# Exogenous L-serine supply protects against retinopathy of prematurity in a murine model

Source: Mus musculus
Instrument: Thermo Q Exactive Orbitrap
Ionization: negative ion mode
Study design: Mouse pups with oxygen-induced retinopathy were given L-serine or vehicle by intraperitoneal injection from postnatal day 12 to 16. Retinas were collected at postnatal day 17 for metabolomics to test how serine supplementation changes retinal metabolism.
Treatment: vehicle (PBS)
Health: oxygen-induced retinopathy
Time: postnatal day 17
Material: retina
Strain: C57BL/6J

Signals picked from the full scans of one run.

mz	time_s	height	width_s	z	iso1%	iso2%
151.0055	301	1.6e4	20	-	-	-
156.9427	301	1.5e4	24	-	-	-
110.9566	301	1.2e4	8	-	-	-
336.8973	305	2.0e4	20	-	-	-
177.0212	305	1.8e4	20	-	-	-
103.0387	305	1.4e4	20	-	-	-
513.1638	305	1.3e4	14	-	-	-
138.0546	306	1.4e4	28	-	-	-
267.0897	307	1.4e4	22	-	-	-
264.0471	307	1.4e4	19	-	-	-
112.9701	307	1.3e4	13	-	-	-
185.0647	307	1.2e4	34	-	-	-
120.0314	307	1.2e4	20	-	-	-
106.0591	308	9.3e4	15	-	-	-
215.8363	308	7.5e4	14	-	-	-
207.0107	308	1.4e4	25	-	-	-
161.0075	308	1.2e4	14	-	-	-
790.5368	308	1.1e4	29	-	-	-
217.8346	310	3.1e4	14	-	-	-
266.1502	310	1.6e4	28	-	-	-
188.0644	310	1.3e4	12	-	-	-
89.0232	310	1.2e4	48	-	-	-
71.0126	311	1.3e4	26	-	-	-
117.0193	313	6.5e4	22	-	-	-
165.9745	313	3.2e4	18	-	-	-
213.9625	313	2.3e4	25	-	-	-
196.9928	314	6.4e4	27	-	-	-
180.0321	314	6.2e4	21	-	-	-
204.0652	314	3.2e4	20	-	-	-
499.1480	314	1.9e4	23	-	-	-
163.9631	314	1.7e4	18	-	-	-
99.0074	314	1.5e4	31	-	-	-
103.0289	314	1.2e4	45	-	-	-
239.0674	314	1.2e4	21	-	-	-
105.9346	315	6.3e4	48	-	-	-
232.9234	315	5.5e4	24	-	-	-
194.9044	315	4.6e4	27	-	-	-
194.8672	315	4.4e4	43	-	-	-
173.9560	315	3.7e4	26	-	-	-
194.9384	315	3.5e4	24	-	-	-
327.1789	315	2.5e4	37	-	-	-
174.9533	315	2.4e4	25	-	-	-
155.9454	315	2.0e4	32	-	-	-
485.1324	315	1.9e4	8	-	-	-
194.0479	315	1.8e4	11	-	-	-
310.9010	315	1.7e4	12	-	-	-
139.0056	315	1.5e4	25	-	-	-
134.8633	315	1.5e4	24	-	-	-
169.0161	315	1.4e4	12	-	-	-
311.2945	315	1.2e4	23	-	-	-
232.1185	315	1.2e4	35	-	-	-
106.0197	317	9.7e4	32	-	-	-
292.8903	317	2.8e4	19	-	-	-
214.8314	318	1.6e4	11	-	-	-
258.9200	318	1.3e4	23	-	-	-
137.0261	318	1.2e4	77	-	-	-
125.8975	320	1.8e4	32	-	-	-
212.8334	320	1.8e4	14	-	-	-
186.1122	320	1.2e4	27	-	-	-
235.9523	321	4.5e4	25	-	-	-
196.8654	321	4.0e4	44	-	-	-
313.9298	321	2.4e4	23	-	-	-
401.0766	321	1.6e4	29	-	-	-
159.8852	322	2.6e4	5	-	-	-
186.9043	324	4.7e4	5	-	-	-
188.9025	324	2.1e4	5	-	-	-
150.9195	325	3.4e4	15	-	-	-
290.0619	326	4.8e4	16	-	-	-
227.0660	326	4.1e4	21	-	-	-
106.0203	329	6.7e4	7	-	-	-
209.9477	329	6.7e4	11	1	11	16
225.9253	329	3.0e4	12	-	-	-
84.7064	329	1.2e4	12	-	-	-
152.9177	330	1.9e4	15	-	-	-
161.9121	330	1.7e4	11	-	-	-
210.9239	330	1.6e4	5	-	-	-
105.0195	330	1.6e4	8	-	-	-
339.9261	330	1.5e4	15	-	-	-
78.3841	330	1.4e4	36	-	-	-
231.9423	330	1.4e4	12	-	-	-
208.9260	332	4.9e4	15	-	-	-
72.9918	332	3.9e4	5	-	-	-
222.0619	332	2.4e4	16	-	-	-
236.0776	332	1.2e4	17	-	-	-
226.0569	332	1.2e4	11	-	-	-
279.0835	333	1.6e4	22	-	-	-
120.9927	333	1.3e4	8	-	-	-
238.0569	333	1.3e4	13	-	-	-
252.0865	334	3.1e4	28	-	-	-
210.9241	334	1.8e4	9	-	-	-
106.0596	336	8.4e4	12	-	-	-
135.9882	336	6.9e4	18	-	-	-
135.0298	336	4.0e4	19	-	-	-
99.0010	336	2.0e4	12	-	-	-
136.0138	336	1.3e4	63	-	-	-
169.0539	336	1.3e4	9	-	-	-
176.9538	337	6.3e4	26	-	-	-
134.0423	337	1.1e4	29	-	-	-
153.9788	338	2.6e4	18	-	-	-
255.0876	338	1.4e4	25	-	-	-
117.0193	339	5.9e4	18	-	-	-
87.0075	339	4.1e4	17	-	-	-
162.9804	339	2.6e4	21	-	-	-
96.9588	341	2.7e4	10	-	-	-
232.9235	341	2.5e4	16	-	-	-
135.0187	341	1.7e4	32	-	-	-
153.0291	341	1.4e4	27	-	-	-
119.9747	341	1.3e4	32	-	-	-
167.9780	342	1.3e4	12	-	-	-
120.0189	343	5.8e4	21	-	-	-
135.0297	343	3.8e4	5	-	-	-
178.9520	343	3.1e4	24	-	-	-
94.9965	343	1.9e4	15	-	-	-
135.9695	343	1.6e4	28	-	-	-
203.0755	343	1.2e4	8	-	-	-
231.0875	343	1.2e4	13	-	-	-
267.8852	346	4.8e4	22	-	-	-
265.8870	346	4.8e4	22	-	-	-
87.0439	346	4.7e4	25	-	-	-
211.0146	346	3.9e4	18	-	-	-
274.0105	346	2.5e4	22	-	-	-
146.9069	346	2.3e4	26	-	-	-
499.1483	346	1.7e4	9	-	-	-
485.1323	346	1.3e4	14	-	-	-
135.0298	349	3.9e4	9	-	-	-
362.9981	350	8.9e4	16	-	-	-
252.0285	350	1.7e4	18	-	-	-
78.3848	350	1.3e4	65	-	-	-
143.0447	351	6.8e4	12	-	-	-
401.0560	351	2.5e4	16	-	-	-
379.0739	353	2.9e4	13	-	-	-
94.9959	354	2.2e4	49	-	-	-
267.2318	354	1.2e4	44	-	-	-
253.1195	355	2.0e4	40	-	-	-
190.0320	355	1.6e4	17	-	-	-
156.0481	356	2.8e4	20	-	-	-
330.0875	356	2.7e4	10	-	-	-
218.9891	356	1.8e4	15	-	-	-
136.0181	358	5.7e4	22	-	-	-
182.0526	358	3.5e4	17	-	-	-
112.0390	358	2.8e4	56	-	-	-
134.0070	358	1.4e4	19	-	-	-
163.0386	358	1.4e4	17	-	-	-
403.1152	358	1.3e4	19	-	-	-
190.0165	359	6.1e4	18	-	-	-
253.0741	359	2.8e4	22	-	-	-
93.0275	359	2.3e4	24	-	-	-
134.1019	359	1.3e4	14	-	-	-
540.1744	360	4.0e4	15	-	-	-
478.1115	360	1.9e4	10	-	-	-
207.0108	360	1.4e4	23	-	-	-
534.1888	362	8.9e4	16	1	18	-
399.1081	362	7.7e4	19	-	-	-
204.9990	362	3.3e4	125	-	-	-
448.1463	362	2.9e4	13	-	-	-
448.0394	362	2.9e4	23	-	-	-
578.2639	362	2.8e4	20	-	-	-
223.0749	362	2.6e4	13	-	-	-
555.1668	362	2.5e4	19	-	-	-
592.2798	362	2.4e4	23	-	-	-
74.0235	362	1.4e4	23	-	-	-
78.3858	362	1.3e4	7	-	-	-
304.0444	362	1.2e4	26	-	-	-
133.0393	363	5.3e4	10	-	-	-
302.0651	363	4.1e4	18	-	-	-
205.1081	363	1.6e4	15	-	-	-
106.0197	364	9.1e4	6	-	-	-
108.0319	364	4.9e4	189	-	-	-
160.0615	364	4.6e4	14	-	-	-
107.0147	364	3.6e4	19	-	-	-
152.0815	364	2.1e4	14	-	-	-
88.4886	364	1.7e4	19	-	-	-
69.9170	364	1.4e4	34	-	-	-
103.0288	364	1.2e4	10	-	-	-
165.9775	365	2.3e4	20	-	-	-
78.3846	365	1.9e4	33	-	-	-
99.0551	365	1.7e4	50	-	-	-
167.0152	365	1.6e4	6	-	-	-
226.0915	365	1.2e4	8	-	-	-
136.0461	367	2.0e4	16	-	-	-
195.9770	367	1.4e4	9	-	-	-
106.0597	368	1.0e5	4	-	-	-
134.0182	368	9.4e4	12	-	-	-
115.0387	368	8.1e4	23	-	-	-
107.0548	368	4.6e4	25	-	-	-
124.0060	368	3.8e4	17	-	-	-
195.9676	368	3.8e4	73	-	-	-
78.3841	368	2.6e4	14	-	-	-
94.9960	368	2.3e4	32	-	-	-
241.1196	368	2.3e4	12	-	-	-
84.7077	368	2.1e4	19	-	-	-
166.0552	368	1.9e4	19	-	-	-
100.6802	368	1.9e4	10	-	-	-
167.0156	368	1.8e4	10	-	-	-
197.9658	368	1.8e4	66	-	-	-
143.0811	368	1.7e4	11	-	-	-
312.0941	368	1.6e4	18	-	-	-
254.1148	368	1.6e4	34	-	-	-
153.0654	368	1.5e4	33	-	-	-
606.2955	368	1.5e4	20	-	-	-
